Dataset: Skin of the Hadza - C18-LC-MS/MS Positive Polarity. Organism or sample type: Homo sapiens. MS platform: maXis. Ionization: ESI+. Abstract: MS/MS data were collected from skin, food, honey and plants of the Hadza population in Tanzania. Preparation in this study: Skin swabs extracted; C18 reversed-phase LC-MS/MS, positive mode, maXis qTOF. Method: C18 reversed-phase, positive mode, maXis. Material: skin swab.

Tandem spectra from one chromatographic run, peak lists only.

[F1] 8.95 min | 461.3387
82.992 (60), 127.151 (50), 150.054 (41), 155.058 (39), 175.958 (42), 183.210 (36), 239.090 (40), 264.083 (41), 265.199 (37), 266.700 (45), 267.139 (45), 352.680 (52), 419.393 (50), 461.339 (100)

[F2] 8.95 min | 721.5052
258.997 (48), 338.836 (54), 377.224 (50), 381.396 (50), 441.298 (57), 450.768 (46), 584.785 (47), 665.245 (49), 718.533 (46), 719.399 (68), 719.487 (55), 719.523 (100), 719.677 (46), 721.507 (58)

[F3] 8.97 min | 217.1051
80.947 (6), 82.945 (6), 90.978 (12), 105.037 (9), 112.071 (9), 121.091 (8), 135.165 (1), 149.079 (3), 153.939 (8), 175.098 (7), 175.131 (8), 177.086 (9), 217.106 (100)

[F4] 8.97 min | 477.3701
151.093 (62), 167.074 (57), 173.131 (51), 179.110 (74), 244.851 (80), 269.226 (61), 346.791 (52), 350.340 (63), 424.272 (51), 433.135 (58), 435.324 (61), 461.434 (56), 463.375 (57), 475.371 (100)

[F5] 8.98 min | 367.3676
98.103 (25), 184.891 (23), 185.892 (25), 190.046 (26), 199.959 (22), 213.072 (24), 238.936 (21), 252.849 (26), 292.284 (22), 294.279 (43), 309.183 (28), 336.330 (22), 350.343 (47), 367.368 (100)

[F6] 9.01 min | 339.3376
101.071 (29), 135.006 (39), 136.008 (29), 149.132 (26), 170.069 (33), 172.139 (27), 190.905 (51), 203.035 (30), 205.072 (31), 226.164 (39), 253.038 (29), 293.199 (36), 337.103 (69), 339.338 (100)

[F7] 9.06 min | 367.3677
95.086 (28), 111.114 (28), 152.156 (31), 177.160 (37), 180.179 (32), 185.892 (32), 196.171 (32), 281.271 (36), 285.302 (54), 320.268 (36), 325.326 (36), 349.274 (31), 365.139 (51), 367.372 (100)

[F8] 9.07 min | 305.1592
95.084 (21), 113.060 (19), 162.017 (21), 212.237 (16), 223.996 (31), 235.098 (23), 249.138 (17), 263.247 (25), 263.902 (18), 280.899 (17), 286.160 (17), 298.310 (21), 303.138 (20), 305.156 (100)

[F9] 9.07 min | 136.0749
96.067 (37), 117.957 (28), 117.979 (33), 125.053 (3), 136.074 (100)

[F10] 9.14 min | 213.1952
90.986 (8), 114.885 (58), 120.078 (55), 126.153 (97), 140.037 (76), 161.853 (8), 170.093 (70), 170.189 (79), 171.102 (59), 183.086 (52), 198.097 (100), 213.195 (83)

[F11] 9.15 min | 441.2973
123.124 (11), 124.085 (9), 128.108 (11), 139.107 (10), 175.955 (10), 190.907 (9), 317.988 (10), 321.258 (10), 378.360 (10), 387.135 (10), 410.383 (15), 439.376 (24), 439.508 (10), 441.298 (100)

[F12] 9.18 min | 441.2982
132.992 (74), 137.135 (84), 144.096 (91), 177.165 (86), 207.173 (72), 208.896 (88), 216.927 (100), 222.866 (84), 302.943 (74), 306.901 (80), 338.329 (99), 349.339 (83), 412.370 (67), 439.383 (88)

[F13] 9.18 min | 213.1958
111.042 (26), 132.957 (3), 138.061 (20), 140.042 (20), 165.940 (3), 170.098 (21), 172.883 (21), 173.092 (9), 194.118 (34), 202.939 (30), 213.199 (100)

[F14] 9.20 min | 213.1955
94.065 (11), 114.015 (3), 119.061 (29), 170.193 (40), 174.915 (28), 177.141 (23), 184.088 (35), 190.122 (36), 213.199 (100)

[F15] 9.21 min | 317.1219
80.951 (11), 107.969 (17), 128.949 (19), 148.930 (27), 149.893 (25), 206.895 (28), 255.095 (20), 256.182 (16), 258.952 (19), 269.072 (23), 300.195 (19), 315.130 (20), 315.179 (24), 317.123 (100)

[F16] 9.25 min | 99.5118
80.938 (100)

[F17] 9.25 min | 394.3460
190.057 (7), 226.948 (9), 257.131 (6), 257.249 (7), 261.132 (6), 321.323 (7), 322.256 (12), 349.224 (9), 349.361 (10), 350.371 (6), 350.942 (6), 375.331 (7), 392.367 (17), 394.345 (100)

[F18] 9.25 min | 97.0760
97.076 (100), 97.236 (16), 97.501 (13)

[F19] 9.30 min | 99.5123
80.936 (100)

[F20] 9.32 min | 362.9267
80.947 (32), 90.977 (42), 96.920 (36), 158.963 (53), 159.085 (32), 226.951 (100), 238.224 (31), 280.305 (26), 295.098 (32), 296.873 (31), 361.078 (37), 361.147 (85), 361.219 (41), 361.343 (27)

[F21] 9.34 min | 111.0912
89.002 (33), 109.081 (29), 111.090 (100)

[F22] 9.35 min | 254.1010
107.964 (25), 170.977 (35), 171.904 (23), 172.099 (81), 173.105 (21), 197.060 (22), 200.105 (25), 217.916 (11), 239.145 (25), 254.100 (100)

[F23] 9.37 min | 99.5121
99.055 (44), 99.096 (100)

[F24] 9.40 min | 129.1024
86.094 (4), 129.102 (100)

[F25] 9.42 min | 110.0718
93.048 (49), 101.089 (23), 110.073 (100)

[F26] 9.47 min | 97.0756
97.075 (100)

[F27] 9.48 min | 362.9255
90.977 (42), 95.086 (31), 152.104 (23), 155.051 (25), 158.965 (84), 160.082 (28), 226.950 (100), 265.144 (22), 297.061 (24), 305.179 (23), 305.256 (21), 347.172 (30), 361.150 (44), 361.233 (22)

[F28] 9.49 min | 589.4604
158.969 (55), 212.074 (45), 217.075 (44), 226.954 (43), 252.877 (40), 286.251 (40), 309.029 (45), 323.217 (43), 401.206 (42), 448.398 (49), 448.819 (53), 496.378 (43), 587.412 (96), 587.449 (100)

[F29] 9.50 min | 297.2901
82.943 (13), 101.069 (15), 103.047 (17), 111.119 (12), 158.962 (13), 174.106 (16), 186.089 (16), 215.175 (12), 240.059 (12), 243.168 (12), 254.277 (13), 256.918 (13), 295.292 (13), 297.290 (100)

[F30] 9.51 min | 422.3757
90.977 (77), 121.120 (75), 135.006 (75), 189.161 (72), 216.921 (100), 226.950 (82), 231.218 (65), 238.223 (68), 253.228 (60), 333.320 (78), 334.324 (57), 361.411 (65), 376.317 (85), 377.319 (67)

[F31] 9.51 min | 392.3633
90.975 (38), 114.934 (41), 120.986 (36), 121.028 (38), 123.115 (36), 142.063 (41), 147.112 (39), 154.131 (40), 158.960 (63), 184.890 (44), 227.197 (38), 305.297 (39), 377.324 (36), 392.365 (100)

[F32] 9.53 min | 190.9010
105.962 (100), 106.037 (74), 130.057 (92), 132.985 (74), 176.079 (72)

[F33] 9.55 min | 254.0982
120.004 (100), 133.083 (53), 140.046 (51), 172.097 (81), 185.079 (74), 186.125 (62), 195.128 (60), 196.109 (82), 212.135 (76), 213.147 (76), 214.123 (62), 225.163 (76), 239.148 (91), 252.267 (51)

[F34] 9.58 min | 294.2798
90.976 (95), 124.928 (21), 149.047 (27), 155.048 (30), 158.964 (100), 195.108 (29), 226.954 (87), 237.148 (30), 255.127 (20), 270.980 (24), 275.261 (28), 277.208 (26), 292.239 (30), 294.280 (50)

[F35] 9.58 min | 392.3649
90.977 (20), 107.971 (21), 129.104 (20), 138.128 (20), 149.020 (24), 175.154 (22), 241.228 (22), 255.066 (27), 299.943 (24), 306.128 (19), 348.291 (22), 350.375 (18), 366.310 (18), 392.360 (100)

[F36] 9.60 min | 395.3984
153.015 (54), 157.105 (50), 165.165 (55), 216.920 (48), 222.068 (46), 259.041 (53), 269.261 (57), 284.206 (54), 294.879 (48), 334.338 (48), 379.313 (51), 393.208 (96), 393.370 (56), 395.402 (100)

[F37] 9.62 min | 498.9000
118.056 (22), 158.964 (21), 178.127 (19), 216.773 (21), 224.079 (38), 225.104 (20), 226.951 (100), 296.096 (19), 358.149 (22), 362.919 (46), 366.261 (21), 457.351 (19), 481.371 (20), 496.382 (21)

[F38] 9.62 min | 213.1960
95.070 (22), 111.113 (25), 134.095 (57), 153.165 (26), 154.099 (20), 155.056 (28), 172.084 (14), 195.083 (17), 195.121 (35), 196.132 (24), 197.110 (15), 197.213 (8), 210.263 (24), 213.195 (100)

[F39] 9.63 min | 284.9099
80.950 (44), 90.979 (100), 99.092 (43), 117.086 (47), 146.076 (39), 161.024 (54), 174.108 (52), 177.022 (53), 195.119 (42), 213.150 (43), 216.922 (72), 224.082 (44), 261.897 (58), 283.168 (77)

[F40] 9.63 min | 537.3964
127.149 (12), 154.057 (10), 158.962 (11), 216.917 (10), 367.247 (11), 380.133 (10), 410.333 (12), 437.452 (12), 441.988 (10), 479.183 (10), 518.252 (11), 521.443 (19), 534.339 (12), 537.393 (100)

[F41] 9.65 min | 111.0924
83.083 (17), 94.063 (24), 97.011 (28), 106.074 (3), 111.090 (100)

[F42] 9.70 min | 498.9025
118.093 (39), 136.073 (39), 158.961 (61), 226.949 (100), 230.194 (42), 242.926 (37), 271.127 (37), 295.053 (41), 315.190 (40), 318.832 (43), 333.187 (71), 361.335 (35), 496.329 (39), 497.335 (41)

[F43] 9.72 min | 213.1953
111.035 (42), 112.108 (74), 113.077 (54), 115.085 (56), 134.097 (55), 157.097 (63), 169.087 (91), 172.097 (56), 195.117 (82), 196.145 (14), 213.195 (100)

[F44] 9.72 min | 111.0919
76.960 (1), 100.044 (21), 109.016 (14), 111.090 (100)

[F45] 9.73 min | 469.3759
104.972 (16), 144.992 (13), 169.004 (19), 172.120 (14), 226.957 (14), 226.999 (13), 267.093 (14), 287.175 (13), 288.175 (14), 337.114 (15), 344.979 (15), 467.362 (14), 467.403 (21), 469.375 (100)

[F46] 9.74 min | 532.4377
135.001 (50), 143.015 (100), 226.952 (43), 329.211 (76), 340.345 (43), 363.227 (44), 364.968 (46), 469.407 (44), 476.307 (53), 484.932 (52), 515.404 (73), 516.415 (52), 529.361 (85), 530.385 (67)

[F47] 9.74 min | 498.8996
89.062 (36), 90.976 (38), 120.986 (38), 133.100 (38), 158.964 (86), 211.172 (45), 226.949 (100), 227.116 (34), 252.877 (34), 265.166 (39), 337.198 (36), 363.219 (48), 443.243 (42), 496.313 (37)

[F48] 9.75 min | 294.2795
90.977 (99), 125.130 (23), 138.133 (26), 142.124 (24), 148.167 (34), 158.964 (91), 195.103 (31), 197.118 (26), 221.109 (24), 226.952 (100), 253.130 (25), 254.279 (25), 265.260 (29), 294.283 (89)

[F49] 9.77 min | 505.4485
85.103 (69), 124.089 (63), 252.877 (53), 258.124 (54), 281.154 (53), 347.139 (58), 371.169 (61), 371.278 (67), 406.341 (55), 467.358 (55), 491.288 (57), 502.380 (69), 503.335 (100), 503.837 (64)

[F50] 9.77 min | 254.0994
87.045 (74), 133.086 (57), 172.098 (49), 172.120 (39), 173.105 (35), 182.102 (31), 184.898 (33), 186.898 (27), 194.075 (31), 195.089 (39), 214.077 (37), 214.115 (27), 238.098 (26), 254.101 (100)

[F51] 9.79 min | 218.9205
82.944 (100), 90.982 (14), 135.008 (66), 159.092 (65), 160.855 (6), 167.869 (6), 175.109 (54), 178.116 (42), 180.918 (99), 203.086 (53)

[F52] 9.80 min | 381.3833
90.976 (22), 109.104 (24), 149.134 (23), 155.179 (25), 166.951 (24), 181.191 (20), 231.218 (20), 243.937 (21), 322.310 (21), 336.359 (20), 338.347 (32), 339.378 (28), 364.311 (22), 381.387 (100)

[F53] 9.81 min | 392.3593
90.976 (31), 135.096 (35), 140.001 (41), 154.059 (35), 158.964 (27), 238.220 (36), 287.136 (28), 333.005 (32), 349.357 (27), 351.143 (35), 352.355 (35), 365.363 (32), 377.320 (28), 392.365 (100)

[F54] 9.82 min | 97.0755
89.146 (20), 97.075 (100)

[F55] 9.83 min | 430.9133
82.989 (11), 90.977 (36), 97.103 (12), 139.100 (11), 158.964 (35), 178.095 (15), 226.952 (100), 226.989 (25), 227.957 (20), 253.035 (11), 294.938 (21), 297.236 (12), 362.920 (12), 391.218 (11)

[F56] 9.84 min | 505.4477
133.088 (41), 134.862 (48), 149.130 (44), 183.078 (52), 210.058 (50), 226.961 (65), 265.212 (66), 301.902 (58), 378.298 (41), 388.850 (48), 389.179 (60), 463.293 (53), 467.362 (100), 490.456 (44)

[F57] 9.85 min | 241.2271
97.097 (7), 123.092 (15), 125.128 (5), 133.086 (15), 166.058 (16), 198.225 (8), 201.139 (14), 221.979 (19), 224.102 (18), 241.225 (100)

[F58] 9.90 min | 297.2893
87.054 (11), 165.081 (13), 184.204 (14), 184.888 (18), 201.105 (15), 224.239 (13), 236.053 (13), 237.258 (11), 239.163 (13), 251.207 (16), 253.226 (17), 257.144 (15), 258.891 (11), 297.290 (100)

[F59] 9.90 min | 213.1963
97.099 (11), 133.081 (29), 140.044 (35), 148.809 (3), 157.130 (30), 167.120 (28), 177.022 (3), 195.094 (28), 196.151 (18), 197.107 (22), 198.116 (17), 213.196 (100)

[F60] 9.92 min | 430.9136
90.975 (9), 96.925 (7), 158.963 (41), 182.895 (7), 226.952 (100), 239.086 (6), 267.083 (8), 294.940 (12), 295.947 (15), 301.222 (9), 362.922 (7), 390.062 (7), 428.319 (7), 429.312 (10)

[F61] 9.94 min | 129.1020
128.075 (10), 128.091 (11), 129.064 (15), 129.102 (100), 129.143 (11)

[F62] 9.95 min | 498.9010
90.978 (33), 133.078 (16), 158.962 (27), 167.118 (15), 212.126 (14), 226.952 (100), 232.122 (15), 294.930 (14), 328.143 (19), 328.940 (15), 359.150 (18), 362.920 (16), 363.094 (15), 363.924 (14)

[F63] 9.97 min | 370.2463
124.087 (100), 125.095 (19), 147.117 (15), 158.894 (16), 160.885 (16), 161.130 (14), 173.076 (16), 204.929 (17), 219.204 (15), 232.883 (15), 247.163 (57), 306.097 (16), 356.866 (17), 368.345 (28)

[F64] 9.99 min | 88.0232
77.020 (99), 77.997 (80), 86.006 (100), 86.028 (71), 88.022 (67)
